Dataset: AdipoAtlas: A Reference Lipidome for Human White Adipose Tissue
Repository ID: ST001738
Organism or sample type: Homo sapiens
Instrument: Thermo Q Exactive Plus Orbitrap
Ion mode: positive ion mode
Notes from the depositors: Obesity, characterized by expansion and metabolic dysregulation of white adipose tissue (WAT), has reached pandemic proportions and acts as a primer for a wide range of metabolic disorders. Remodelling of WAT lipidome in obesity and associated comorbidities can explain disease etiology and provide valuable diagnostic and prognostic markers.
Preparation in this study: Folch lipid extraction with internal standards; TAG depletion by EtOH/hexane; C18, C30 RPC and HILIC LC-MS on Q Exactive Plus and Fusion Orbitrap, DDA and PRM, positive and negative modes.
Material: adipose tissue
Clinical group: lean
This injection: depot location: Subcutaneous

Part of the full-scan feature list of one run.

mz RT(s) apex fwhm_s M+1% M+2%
761.632 982 2.3e6 12 27 -
709.547 982 6.6e5 11 - -
1435.120 982 5.1e5 8 102 46
727.540 982 5.1e5 6 - -
729.523 983 1.3e6 10 - -
764.522 983 6.1e5 10 47 -
796.506 983 5.8e5 7 46 -
740.045 984 8.5e5 9 64 -
141.000 985 4.2e6 9 - -
822.522 985 1.2e6 16 - -
755.538 986 3.8e6 15 20 -
177.055 986 1.8e6 3 - -
751.571 986 1.1e6 16 51 36
770.509 986 7.7e5 16 47 -
732.519 986 7.0e5 13 - -
752.558 986 5.5e5 16 46 -
823.525 987 6.0e5 10 40 -
755.037 987 5.0e5 8 - -
217.089 988 1.0e6 100 - -
159.030 988 1.0e6 20 - -
214.084 988 1.3e6 13 - -
103.956 988 1.2e6 26 - -
732.585 988 5.1e5 9 - -
199.188 989 1.7e6 33 - -
606.509 990 5.5e5 13 - -
184.073 991 5.6e6 4 - -
766.574 991 3.0e6 14 49 10
722.511 991 1.6e6 12 40 -
741.562 991 1.4e6 16 - -
792.590 991 1.4e6 13 - -
780.044 991 9.9e5 11 - -
748.527 991 7.4e5 12 - -
232.119 992 7.9e5 4 - -
779.543 993 1.1e6 10 - -
782.599 993 6.5e5 8 61 -
785.578 993 5.3e6 9 18 -
782.538 993 8.0e5 5 67 -
793.593 993 7.2e5 12 - -
782.520 993 5.2e5 10 43 -
100.076 994 5.3e6 4 - -
821.528 994 7.3e5 9 - -
669.814 994 5.1e5 6 - -
102.092 994 3.3e6 17 - -
782.531 994 1.1e6 10 48 -
628.538 994 8.8e5 7 21 -
700.572 994 6.4e5 7 42 -
811.593 995 1.8e6 11 - -
177.055 995 1.8e6 19 - -
627.534 996 2.0e6 8 - -
872.538 996 1.6e6 10 60 -
904.590 996 1.4e6 8 52 17
114.092 996 1.3e6 22 - -
887.563 996 7.8e5 8 51 -
817.558 996 6.0e5 7 100 -
830.566 996 4.1e6 11 52 12
146.980 996 3.0e6 4 - -
820.524 996 1.4e6 10 - -
805.052 996 1.1e6 8 - -
195.640 996 5.5e5 11 - -
214.084 997 1.4e6 13 - -
214.084 999 1.5e6 16 - -
578.511 1000 2.3e6 9 - -
149.023 1000 1.7e6 16 - -
792.551 1000 1.3e6 7 74 -
520.436 1000 6.7e5 11 37 -
806.059 1000 6.0e5 9 - -
717.590 1000 2.1e6 14 55 12
579.515 1001 9.8e5 8 22 -
232.119 1002 8.9e5 15 - -
754.574 1002 5.9e5 13 - -
728.558 1002 5.7e5 11 51 -
835.603 1003 1.4e6 17 32 -
1336.074 1003 9.6e5 6 79 29
189.640 1003 8.2e5 4 - -
792.589 1003 5.5e5 2 - -
740.522 1003 2.0e6 10 48 -
794.563 1003 5.6e5 3 - -
141.000 1005 4.3e6 4 - -
398.762 1005 5.1e5 12 - -
834.599 1005 2.6e6 19 - -
632.525 1005 5.1e5 10 - -
184.073 1006 5.8e6 11 6 -
766.537 1006 1.3e6 11 64 -
759.608 1006 1.2e6 14 - -
189.640 1006 1.0e6 11 - -
1160.335 1006 5.9e5 6 - -
784.621 1006 5.2e5 4 - -
790.573 1006 4.4e6 13 52 -
1172.840 1006 5.8e5 8 37 -
787.593 1007 1.8e6 13 21 -
214.095 1007 1.4e6 52 - -
610.184 1007 1.0e6 11 58 -
758.605 1007 2.5e6 14 - -
758.522 1007 9.9e5 7 - -
1159.331 1007 6.9e5 5 - -
758.625 1007 5.1e5 12 54 -
816.589 1008 9.8e5 15 - -
146.980 1009 2.8e6 6 - -
770.061 1009 7.5e5 9 67 -
758.598 1010 1.7e6 12 39 -
214.084 1010 1.1e6 10 - -
1159.833 1010 8.7e5 10 35 -
784.622 1010 5.1e5 10 - -
796.524 1011 2.0e6 21 - -
793.557 1011 1.1e6 21 59 -
758.615 1011 9.9e5 12 43 -
164.013 1011 6.8e5 6 - -
103.956 1012 8.6e5 3 - -
769.559 1012 6.6e5 13 - -
758.522 1012 5.8e5 7 - -
214.084 1012 1.1e6 7 - -
727.572 1013 2.7e6 15 - -
781.052 1013 2.3e6 16 - -
797.527 1013 9.0e5 21 - -
794.060 1013 9.0e5 16 - -
728.575 1014 1.1e6 15 - -
149.023 1015 1.6e6 8 - -
114.092 1015 1.3e6 7 - -
848.538 1016 3.5e6 12 46 17
159.011 1017 1.9e6 39 - -
874.553 1017 8.0e5 15 58 -
141.000 1018 4.2e6 11 - -
118.065 1018 2.2e6 15 - -
114.092 1019 1.3e6 5 - -
495.440 1019 3.5e6 9 41 8
535.433 1019 2.3e6 7 32 7
149.023 1019 1.7e6 3 - -
716.522 1019 1.6e6 9 38 10
806.566 1020 5.0e6 38 - -
561.449 1020 3.0e6 11 35 -
742.537 1020 1.1e6 23 56 -
102.092 1021 4.0e6 22 - -
530.478 1021 2.8e6 10 36 -
778.072 1021 1.0e6 6 49 -
146.980 1021 3.3e6 15 - -
748.527 1021 1.9e6 9 53 11
701.409 1021 6.5e5 10 - -
739.571 1022 9.7e5 12 49 -
149.023 1022 1.6e6 13 - -
214.084 1022 1.5e6 14 - -
160.023 1022 8.1e5 6 - -
141.000 1023 4.2e6 3 - -
778.574 1023 1.2e6 8 - -
686.438 1023 1.2e6 12 - -
285.242 1023 1.0e6 11 23 -
776.096 1023 8.9e5 13 - -
257.211 1023 6.7e5 8 - -
753.584 1023 6.6e5 4 - -
774.542 1023 6.0e5 10 - -
215.096 1023 4.9e5 10 - -
753.647 1024 8.9e5 6 60 -
184.073 1025 4.3e6 4 - -
721.557 1025 4.8e6 12 - -
807.570 1025 2.3e6 38 - -
708.511 1025 1.9e6 8 - -
843.582 1025 1.8e6 20 - -
777.601 1025 1.8e6 16 23 -
682.486 1025 1.6e6 8 20 -
311.258 1025 9.5e5 14 - -
757.624 1025 7.6e5 10 - -
125.000 1025 7.4e5 16 - -
539.467 1025 6.2e5 10 38 -
1343.930 1026 9.7e5 7 - -
791.080 1026 6.4e5 16 - -
792.573 1027 5.8e5 8 - -
753.567 1027 5.2e5 13 47 28
685.435 1027 2.5e6 11 - -
753.577 1027 1.4e6 11 42 11
738.540 1027 1.1e6 19 - -
1342.927 1027 1.1e6 6 - -
164.013 1027 9.7e5 17 - -
709.514 1027 8.9e5 10 - -
751.600 1027 7.2e5 7 - -
188.401 1027 6.9e5 9 - -
692.548 1027 6.7e5 9 - -
723.510 1027 5.8e5 6 - -
1344.933 1027 4.8e5 6 35 -
522.524 1028 2.1e6 9 42 -
748.576 1028 1.4e6 15 - -
722.560 1028 1.4e6 11 - -
766.610 1028 6.0e5 9 - -
753.584 1029 6.7e5 11 - -
795.598 1030 6.7e5 10 - -
885.637 1030 5.1e5 4 - -
184.074 1030 3.1e6 4 - -
102.092 1030 2.7e6 4 - -
232.119 1030 9.2e5 48 - -
789.559 1032 4.5e6 16 24 -
547.472 1032 2.7e6 19 - -
774.589 1032 1.3e6 20 - -
782.075 1032 5.9e5 14 - -
141.000 1033 3.9e6 3 - -
768.551 1033 1.1e6 14 - -
313.273 1033 4.9e5 14 - -
199.189 1033 1.7e6 57 - -
814.571 1035 2.6e6 16 47 11
149.023 1035 1.8e6 4 - -
114.092 1035 1.3e6 21 - -
844.585 1035 1.0e6 20 - -
804.530 1035 9.7e5 11 - -
856.543 1035 8.5e5 10 49 19
819.609 1035 7.8e5 13 - -
766.544 1035 5.0e5 10 - -
739.543 1035 5.1e5 18 - -
711.566 1036 5.7e5 12 47 -
769.556 1036 4.8e5 9 - -
214.084 1036 1.3e6 15 - -
160.023 1036 6.3e5 8 - -
818.605 1037 1.5e6 27 - -
548.475 1037 1.1e6 19 - -
822.600 1037 5.4e5 20 - -
798.590 1037 5.2e5 8 - -
101.079 1038 6.7e5 40 - -
744.590 1038 5.7e5 3 - -
141.000 1039 4.2e6 7 - -
214.095 1039 1.0e6 11 - -
103.956 1039 9.6e5 4 - -
583.512 1040 3.1e6 19 21 -
588.468 1040 1.7e6 10 21 -
745.594 1040 5.4e5 6 - -
159.011 1040 1.7e6 3 - -
674.511 1040 5.6e5 11 - -
603.438 1041 7.1e5 12 - -
587.464 1041 4.2e6 10 - -
796.584 1041 3.5e6 15 48 -
149.023 1041 2.0e6 7 - -
692.559 1041 1.3e6 13 40 10
337.273 1041 4.9e5 8 - -
746.509 1042 2.7e6 10 47 13
773.528 1042 6.5e5 12 - -
159.011 1043 1.7e6 5 - -
214.095 1044 1.3e6 12 - -
768.491 1044 4.9e5 13 - -
752.549 1045 1.2e6 9 - -
608.525 1046 5.7e6 11 39 8
718.575 1046 3.1e6 18 49 12
184.073 1046 2.6e6 14 - -
772.525 1046 1.1e6 13 - -
817.591 1046 1.1e6 17 - -
573.487 1046 1.1e6 11 46 -
742.539 1046 7.7e5 12 - -
103.956 1046 9.9e5 8 - -
613.480 1047 2.4e6 17 48 -
118.065 1047 2.1e6 26 - -
771.598 1047 9.6e5 11 - -
149.023 1048 1.8e6 7 - -
214.084 1048 1.5e6 18 - -
160.023 1048 6.5e5 13 - -
790.571 1050 5.5e6 14 50 -
102.092 1050 3.7e6 16 - -
146.980 1050 3.2e6 18 - -
858.559 1050 5.6e5 12 72 12
772.584 1050 5.6e6 31 48 -
560.501 1050 5.0e6 9 36 7
520.509 1050 3.4e6 9 38 7
177.055 1050 2.1e6 44 - -
816.587 1050 2.0e6 17 - -
832.543 1050 1.2e6 13 50 18
780.530 1050 1.0e6 16 46 -
820.621 1050 9.7e5 15 - -
798.600 1050 9.4e5 30 - -
794.567 1050 7.7e5 20 - -
576.475 1050 6.7e5 6 47 -
159.011 1052 1.8e6 6 - -
105.954 1052 5.2e5 39 - -
214.095 1052 1.2e6 17 - -
102.092 1054 3.0e6 3 - -
821.624 1054 5.0e5 16 - -
184.073 1055 1.5e6 5 - -
149.023 1055 1.9e6 27 13 -
114.092 1055 1.3e6 20 - -
832.582 1055 1.2e6 12 - -
146.980 1056 3.2e6 3 - -
164.013 1056 8.4e5 16 - -
802.571 1056 7.6e5 9 48 -
782.595 1056 6.0e5 9 - -
159.011 1056 1.8e6 5 10 -
103.956 1056 1.1e6 18 - -
700.527 1057 5.0e6 11 45 10
780.589 1057 4.1e6 16 50 -
146.980 1057 3.4e6 4 - -
726.543 1057 2.0e6 11 48 -
833.585 1057 6.2e5 14 - -
522.319 1057 5.0e5 12 - -
214.084 1058 1.3e6 8 - -
102.092 1058 2.8e6 8 - -
118.065 1058 1.8e6 2 - -
722.509 1058 8.1e5 9 - -
856.582 1059 1.7e6 7 48 -
184.073 1059 1.5e6 3 - -
1158.034 1059 1.3e6 6 70 40
639.495 1059 1.3e6 7 45 11
606.485 1059 1.1e6 7 - -
141.000 1060 4.6e6 10 - -
569.533 1061 3.2e6 10 - -
552.526 1061 6.6e5 10 - -
772.611 1061 1.5e6 11 - -
214.084 1062 1.4e6 20 - -
634.540 1063 2.7e6 17 44 11
544.303 1063 9.1e5 15 29 -
570.536 1063 6.4e5 10 - -
544.493 1063 5.3e5 9 - -
756.551 1063 4.1e6 21 44 -
753.587 1063 3.6e6 8 42 14
212.074 1063 2.0e6 56 - -
509.456 1063 5.9e5 8 33 -
535.472 1063 5.7e5 12 40 -
141.000 1064 4.4e6 2 - -
798.540 1064 1.2e6 26 - -
114.092 1064 1.3e6 11 - -
570.509 1066 1.1e6 11 - -
125.000 1066 1.1e6 6 - -
734.614 1066 1.2e6 11 25 -
103.956 1066 6.7e5 6 - -
118.065 1067 2.2e6 29 - -
190.144 1067 1.0e6 5 - -
215.096 1067 5.8e5 2 - -
101.079 1067 6.2e5 46 - -
757.593 1068 1.8e6 12 - -
738.542 1068 1.3e6 11 51 -
1163.358 1068 9.1e5 3 - -
792.552 1068 6.0e5 8 51 -
159.011 1068 2.0e6 26 - -
704.558 1068 1.7e6 12 47 14
730.573 1068 1.5e6 13 35 -
102.092 1069 4.2e6 8 - -
756.589 1069 3.0e6 14 - -
760.631 1069 1.2e6 13 44 34
734.602 1069 8.6e5 7 - -
799.603 1069 5.4e5 24 - -
760.621 1070 3.4e6 12 39 12
190.144 1070 1.4e6 3 - -
770.060 1070 8.3e5 15 - -
761.619 1070 9.4e5 13 44 -
399.769 1070 4.9e5 14 - -
684.202 1071 1.3e6 10 55 49
772.076 1071 7.4e5 13 - -
789.609 1071 2.7e6 14 14 -
190.144 1071 1.6e6 6 12 -
125.000 1071 1.2e6 6 - -
786.637 1071 6.1e5 9 - -
783.636 1072 1.1e6 25 57 -
1162.355 1072 7.9e5 5 97 -
190.395 1072 6.6e5 13 - -
361.273 1072 5.1e5 7 - -
215.089 1073 1.6e6 186 - -
103.956 1073 6.1e5 3 - -
215.096 1073 5.9e5 7 - -
771.575 1074 9.6e5 13 - -
799.544 1075 6.5e5 16 - -
783.068 1075 1.3e6 23 - -
214.095 1076 1.4e6 38 - -
752.559 1077 6.3e5 8 - -
550.628 1077 5.6e5 11 - -
727.546 1077 1.2e6 11 24 -
813.609 1078 2.7e6 10 15 -
810.639 1078 6.2e5 8 - -
837.619 1080 3.0e6 24 30 -
744.553 1080 2.0e6 11 51 -
796.622 1080 1.6e6 17 52 18
851.557 1080 9.3e5 16 - -
807.574 1080 1.1e6 11 105 -
848.556 1080 6.2e5 14 57 -
540.535 1080 5.7e5 10 44 -
718.538 1081 4.1e6 9 35 -
833.585 1081 3.7e6 12 - -
149.023 1081 1.7e6 6 - -
746.570 1081 1.1e6 15 - -
214.084 1081 1.4e6 3 - -
794.568 1081 5.8e5 16 - -
834.587 1082 9.0e5 9 - -
102.092 1083 3.3e6 5 - -
146.980 1083 2.8e6 3 - -
747.573 1083 6.5e5 13 - -
850.553 1084 1.9e6 18 - -
738.542 1084 1.3e6 9 42 13
900.569 1084 1.1e6 10 - -
658.540 1084 1.0e6 11 58 -
814.623 1084 8.4e5 13 23 -
596.524 1084 8.2e5 13 - -
706.574 1084 5.9e5 12 - -
214.084 1084 1.6e6 11 - -
821.083 1084 7.3e5 13 - -
177.055 1085 2.1e6 33 - -
779.603 1085 5.7e5 12 - -
149.023 1085 1.6e6 3 - -
102.092 1087 5.4e6 3 7 -
813.619 1087 2.8e6 12 - -
795.574 1087 1.1e6 22 - -
809.652 1087 9.8e5 25 57 -
790.535 1087 9.7e5 9 59 13
834.597 1087 5.2e5 6 - -
782.605 1087 8.9e5 14 - -
820.582 1088 6.5e5 13 - -
159.011 1088 2.0e6 7 - -
149.023 1088 1.9e6 4 - -
160.023 1088 6.9e5 12 - -
796.076 1089 1.1e6 13 - -
783.608 1090 5.2e5 16 - -
818.605 1091 7.2e5 18 - -
